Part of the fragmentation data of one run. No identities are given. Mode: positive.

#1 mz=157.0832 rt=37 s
major (50-100%) | 157.0841
minor (0-15%) | 97.0294,98.0121,106.9365,114.0556,121.0565,124.9965,139.0781,139.9803,150.1297

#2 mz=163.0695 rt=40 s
major (50-100%) | 105.0327
moderate (15-50%) | 84.9539,144.0431
minor (0-15%) | 99.0810,127.0771,137.0133,139.9813,140.0323,140.9823,158.9922

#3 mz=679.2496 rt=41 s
major (50-100%) | 365.1343
moderate (15-50%) | 337.1052,366.1391
minor (0-15%) | 197.0511,264.0241,337.0659,338.1060,365.0423,365.2213,367.1405,441.2681,475.9639,555.5197,564.5679

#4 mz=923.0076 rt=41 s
major (50-100%) | 789.9903,923.0145
moderate (15-50%) | 247.9326,565.9601,677.9756
minor (0-15%) | 229.9194,245.9362,246.9230,248.9175,249.9273,250.9098,256.9675,299.9235,319.9319,320.9208,321.9276,339.9372,341.9372,342.9238,431.9458,433.9568,451.9509,452.9295,453.9472,454.9490,543.9763,545.9590,566.9600,655.9532,657.9648,675.9801,678.9643,769.9803,790.9966

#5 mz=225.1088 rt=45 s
major (50-100%) | 225.1094
minor (0-15%) | 99.0481,100.0435,105.0352,113.0581,113.9615,131.9659,136.9298,138.0542,141.9563,144.0513,148.9974,154.9404,155.0275,160.0543,161.9741,165.1122,169.8954,172.9573,172.9752,178.0418,184.9843,194.9841,195.0121,202.0445,206.0419,206.0708,207.0620,214.2127,215.0197,220.0168,221.9711

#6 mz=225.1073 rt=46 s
major (50-100%) | 225.1082
minor (0-15%) | 105.0294,107.0499,111.9842,126.0540,127.9760,134.0518,136.9306,137.0910,138.0578,145.0144,145.0519,152.9537,159.9614,163.0559,164.0357,164.0815,165.9902,176.0184,178.0542,179.0290,182.9719,184.0256,187.0444,196.0938,200.9907,201.9772,206.1149,210.1426,213.0090,221.0264

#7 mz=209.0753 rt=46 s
major (50-100%) | 149.0584,162.0533
moderate (15-50%) | 105.0361,190.0438
minor (0-15%) | 105.0172,109.9925,116.9691,139.0418,146.0571,148.0365,151.0340,158.9967,163.0550,168.2182,175.0984,180.0633,186.9292,190.1659,195.0383,204.9732,205.0354

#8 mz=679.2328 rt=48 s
major (50-100%) | 365.1370
moderate (15-50%) | 337.1050,366.1393
minor (0-15%) | 225.9784,338.1118,339.1101,353.3962,365.0798,367.1551,379.1531,396.4602,417.0904,426.9716,440.8511,475.1190,495.3863,506.5822,508.4722,581.1100

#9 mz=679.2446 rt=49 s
major (50-100%) | 365.1355
moderate (15-50%) | 337.1033,366.1398
minor (0-15%) | 137.0616,185.0796,186.0821,229.0646,243.1080,247.0467,296.9215,338.1089,349.4188,364.0943,367.0971,367.1360,393.0130,416.7173,440.1818,443.8905,450.8967,471.0023,485.9786,497.7122,498.9818,513.2975,535.9538,551.9838,593.4723,610.0197,641.2928

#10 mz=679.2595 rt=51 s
major (50-100%) | 365.1353
moderate (15-50%) | 337.1067,366.1399
minor (0-15%) | 167.0542,249.0202,253.9687,303.0866,335.9886,337.0428,338.1076,339.1102,346.9354,366.0934,367.2777,389.1010,443.2501,466.9219,483.0175,497.5423,529.0323,540.0828,573.5203,607.7816

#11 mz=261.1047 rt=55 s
major (50-100%) | 261.1077
minor (0-15%) | 128.9691,143.1052,153.0860,156.0867,176.0381,178.9989,195.0544,199.0665,202.9962,214.9270,218.0448,219.9395,225.0393,238.9249,242.9838,244.0116,244.0411,245.0304,259.0622,259.2003

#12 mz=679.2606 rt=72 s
major (50-100%) | 365.1344
moderate (15-50%) | 337.1030,338.1045
minor (0-15%) | 208.0561,366.1347,367.1492,393.0820,407.0176,433.8715,544.0635,550.5345,558.6516,589.9574,597.5421,604.0413,648.3986,654.7011

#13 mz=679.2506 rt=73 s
major (50-100%) | 365.1368
moderate (15-50%) | 337.1048,338.1084,366.1382
minor (0-15%) | 175.9876,176.9626,233.0810,364.0570,367.1395,377.9294,387.0335,409.4740,462.9352,548.8938

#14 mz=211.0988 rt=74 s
major (50-100%) | 105.0339,149.0596
moderate (15-50%) | 186.9651
minor (0-15%) | 85.9661,107.0708,113.9638,144.0001,149.1533,150.0581,155.9753,168.0048,180.9093,193.0847

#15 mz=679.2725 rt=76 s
major (50-100%) | 337.1037,365.1345
moderate (15-50%) | 338.1082,366.1376
minor (0-15%) | 244.9965,254.9467,279.1458,299.1594,302.9944,304.9572,367.1379,368.1352,373.3629,373.9216,395.0571,424.8538,442.9844,477.9963,484.7976,506.9717,525.0535,568.7166,569.9725,633.6066

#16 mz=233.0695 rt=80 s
major (50-100%) | 102.0555,105.0335,179.0033
moderate (15-50%) | 101.0216,113.9621,120.0705,155.9765,162.9636,163.0760,182.0780,188.0618,197.0101,200.0617,209.0640,217.1155,218.0723,227.9654

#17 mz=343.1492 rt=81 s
major (50-100%) | 163.0752
moderate (15-50%) | 105.0322
minor (0-15%) | 164.0804,181.1294,308.9847,314.8660,324.1440,327.1988

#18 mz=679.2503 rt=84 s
major (50-100%) | 337.1062,365.1350
moderate (15-50%) | 366.1381
minor (0-15%) | 85.0658,337.0642,338.1071,339.1179,367.1244,427.6690,449.0459,512.9988,518.5929,530.1901,561.0852

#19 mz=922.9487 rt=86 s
major (50-100%) | 677.9769,789.9883
moderate (15-50%) | 247.9330,321.9315,433.9438,453.9493,565.9625
minor (0-15%) | 185.9545,229.9225,238.9555,245.9370,246.9195,248.9155,250.9100,266.9324,299.9270,319.9310,341.9358,431.9435,451.9465,454.9337,543.9665,545.9513,566.9519,655.9715,657.9705,675.9817,678.9565,790.9972,808.0176

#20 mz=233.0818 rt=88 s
major (50-100%) | 105.0342
moderate (15-50%) | 84.0896,99.0793,102.0562,150.9823,160.9077,163.0770,173.0796,188.0928,188.9249,197.0063,200.9335,209.0293,209.0676,215.0681,225.9747

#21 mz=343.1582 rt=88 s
major (50-100%) | 163.0746
moderate (15-50%) | 105.0343,164.0802
minor (0-15%) | 132.9887,139.1064,147.0112,149.0622,160.9798,162.0756,162.0937,163.8123,178.9836,201.0077,221.1164,227.0119,241.0179,244.9542,248.0442,268.9521,276.8782,285.0605,286.9564,287.1263,291.1127,298.8951,302.0410,313.0767,325.9952,331.2302,341.1078

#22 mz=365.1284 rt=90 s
major (50-100%) | 243.0963,257.0770
moderate (15-50%) | 105.0350,144.0249,149.0072,168.0772,170.9424,175.0302,235.9608,242.0487,249.1525,255.1303,257.8929,277.0750,286.0665,286.9862,292.9727,315.8880,318.0339,318.9638,363.0492

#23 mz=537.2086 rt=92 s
major (50-100%) | 337.1038
moderate (15-50%) | 338.1104
minor (0-15%) | 124.9881,136.9236,197.0202,215.0227,223.0949,224.0266,224.9912,225.1129,261.0598,293.2802,313.0556,321.9265,335.0134,337.0390,339.1059,340.2463,341.0752,341.1430,366.9856,368.9248,401.0527,407.0635,411.0063,413.1399,417.0363,418.1273,424.9605,439.2224,468.9664,475.9688,478.2502,483.1621,503.1268,503.9934

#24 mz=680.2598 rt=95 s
major (50-100%) | 337.1030,365.1363
moderate (15-50%) | 366.1355
minor (0-15%) | 163.0743,182.8967,188.2189,203.0798,228.0495,255.0202,285.0767,304.0894,309.0667,328.9829,337.0440,338.0188,338.1150,339.1143,365.0416,365.0728,367.1410,395.0210,417.0856,417.1248,481.5335,522.0696,535.4982,537.0294,560.0700,587.1104,636.7181

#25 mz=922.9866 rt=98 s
major (50-100%) | 677.9777,789.9894
moderate (15-50%) | 247.9340,319.9334,321.9285,565.9654
minor (0-15%) | 185.9474,229.9210,245.9355,246.9224,248.9179,249.9246,250.9116,256.9660,258.9613,268.9227,299.9290,320.9205,339.9388,341.9315,342.9228,360.9410,432.9391,433.9434,453.9468,454.9303,545.9558,563.9605,566.9613,655.9719,657.9680,657.9982,675.9783,678.9673,769.9850,790.9914

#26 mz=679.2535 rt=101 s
major (50-100%) | 337.1027,365.1370
moderate (15-50%) | 366.1382
minor (0-15%) | 143.0665,149.0538,220.0867,224.0830,267.0493,338.1045,348.8846,350.7876,365.0539,366.0898,367.0862,367.1378,387.0149,392.0049,403.3213,405.0248,415.0325,428.9264,448.7788,463.0797,502.9776,555.1073,562.0501,590.0197

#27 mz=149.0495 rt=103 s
major (50-100%) | 105.0333
minor (0-15%) | 104.0641,122.0232,141.9758,147.0682

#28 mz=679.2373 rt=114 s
major (50-100%) | 337.1039,365.1346
moderate (15-50%) | 366.1356
minor (0-15%) | 101.0528,121.9268,145.0523,166.1287,221.1030,279.1477,295.0940,308.9617,334.3181,338.0838,338.1133,365.0823,367.1439,371.0481,479.0362,520.0737

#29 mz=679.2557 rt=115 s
major (50-100%) | 337.1037,365.1380
moderate (15-50%) | 338.1044,366.1406
minor (0-15%) | 104.9481,143.0715,144.0744,149.0555,179.0910,200.0773,245.9362,261.1302,279.1048,279.1382,280.1432,283.1544,354.3891,365.1940,367.1234,369.1118,373.0965,388.9861,412.0731,444.1041,454.5240,492.9015,506.0670,516.4557,525.3433,528.1902,529.6142,580.9873,605.6462,662.1422

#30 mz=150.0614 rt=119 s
major (50-100%) | 105.0332,150.0634
moderate (15-50%) | 106.0310,126.9738,140.0442
minor (0-15%) | 89.0541,107.0849,108.0176,115.0509,123.0817

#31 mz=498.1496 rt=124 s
major (50-100%) | 185.0797
moderate (15-50%) | 498.1508
minor (0-15%) | 124.9909,133.0458,139.0404,145.0532,153.0543,154.0569,167.0638,170.0569,177.0237,181.0906,186.0808,209.0790,212.0563,227.0910,233.8564,251.0940,252.1319,259.0599,268.0697,275.0758,281.1012,296.1655,299.1143,312.1158,317.0843,338.0692,348.1414,387.1288,406.1061,432.8156,442.9000,445.0900,453.1313,471.1040

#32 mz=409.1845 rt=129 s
major (50-100%) | 84.0814,139.0415,202.9890,227.1646,238.1261,240.0670,264.1081,269.1066,278.1570,312.9394,316.0958,329.1387,364.0525,380.6566,385.8615,389.1205,392.2261,402.4259,407.1577
moderate (15-50%) | 112.9895,165.0597,183.0633,221.1031,249.0047,253.1291,311.0845,314.9736,317.2060,327.3009,336.1234,353.1847,357.0898,363.0561,365.1508,381.1811,407.0646

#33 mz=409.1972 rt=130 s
major (50-100%) | 409.2012
moderate (15-50%) | 391.1936
minor (0-15%) | 86.0977,121.0586,147.0436,162.0022,164.0781,169.0516,187.0685,193.0952,197.1098,209.0634,227.0337,248.0901,251.0866,272.8477,276.0000,277.0904,278.1562,281.1163,282.0829,293.1980,296.0607,304.1417,304.9691,305.0246,315.1129,325.9754,341.0982,344.1595,346.8979,364.0771,381.0735,381.1154,389.2188,407.2255

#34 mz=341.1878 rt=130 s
major (50-100%) | 163.0755
moderate (15-50%) | 105.0328
minor (0-15%) | 103.0391,123.0458,143.0388,163.0345,164.0794,172.9501,175.0982,179.0063,180.1124,185.0577,202.1022,210.0600,224.0676,226.9078,228.1304,231.0974,235.1111,237.1068,257.0850,283.0235,285.0152,285.0730,288.0819,291.0500,295.0838,299.8881,304.1014,319.1031,321.0915,322.1649,324.1820,327.2040,339.1022,339.1807

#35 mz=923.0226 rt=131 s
major (50-100%) | 789.9907,923.0131
moderate (15-50%) | 565.9688,677.9790
minor (0-15%) | 229.9232,245.9385,246.9173,247.9323,248.9164,250.9106,299.9323,319.9331,321.9310,340.9240,341.9370,413.9443,431.9524,433.9418,451.9483,453.9507,454.9378,563.9637,655.9797,657.9716,675.9799,678.9778,769.9847,790.9861

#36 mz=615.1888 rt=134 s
major (50-100%) | 337.1050
moderate (15-50%) | 338.1071
minor (0-15%) | 301.0715,339.1094

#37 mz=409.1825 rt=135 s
major (50-100%) | 409.1829
minor (0-15%) | 82.0722,95.0827,109.0249,126.0936,158.1017,183.0684,205.0222,209.0729,216.0505,223.0872,230.0774,235.0893,251.0517,255.0482,255.1096,259.0740,283.0195,289.1092,295.1103,306.8594,313.0389,339.2207,343.0210,357.2209,359.2172,362.1711,362.9717,378.8601,389.0912,391.1876,392.1979,392.9641,407.1249,407.1948,407.2335

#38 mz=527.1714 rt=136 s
major (50-100%) | 527.1726
moderate (15-50%) | 338.1091,465.1683
minor (0-15%) | 85.0322,105.0458,163.0772,166.0620,185.0667,189.0533,197.0107,197.0643,211.0285,219.1005,245.0839,251.0866,259.0881,272.8686,282.1682,283.1512,300.1597,329.0844,335.0088,337.1172,354.1329,370.1422,410.1694,417.9704,424.6786,463.1944,469.0391,488.3028,490.8307,499.1555,510.1592,511.1164,525.1763

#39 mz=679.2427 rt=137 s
major (50-100%) | 365.1361
moderate (15-50%) | 337.1049,366.1375
minor (0-15%) | 100.9665,149.0585,213.9405,243.1013,272.9901,285.0240,334.0904,337.1620,338.0624,338.1138,366.1954,396.0922,409.0364,412.4485,417.1416,441.4740,479.1227,519.1860,648.1730,669.3143,677.2263

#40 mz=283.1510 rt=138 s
major (50-100%) | 283.1507
minor (0-15%) | 81.0703,91.0516,97.0645,105.0338,106.0398,112.0865,124.0841,144.0621,151.1007,154.0712,160.9395,163.0704,167.0726,170.0280,172.0579,176.9700,193.0478,197.0100,207.1356,208.0241,212.9674,215.0613,231.0377,232.1032,236.1693,237.1008,247.1256,255.0320,257.1025,257.2529,261.0681,265.1402,266.1219,267.1236,281.1383

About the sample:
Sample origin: Homo sapiens
Acquired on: maXis
Study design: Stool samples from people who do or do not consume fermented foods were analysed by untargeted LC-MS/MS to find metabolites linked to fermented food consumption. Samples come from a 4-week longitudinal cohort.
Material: feces
Study: Danone fermentation study
Repository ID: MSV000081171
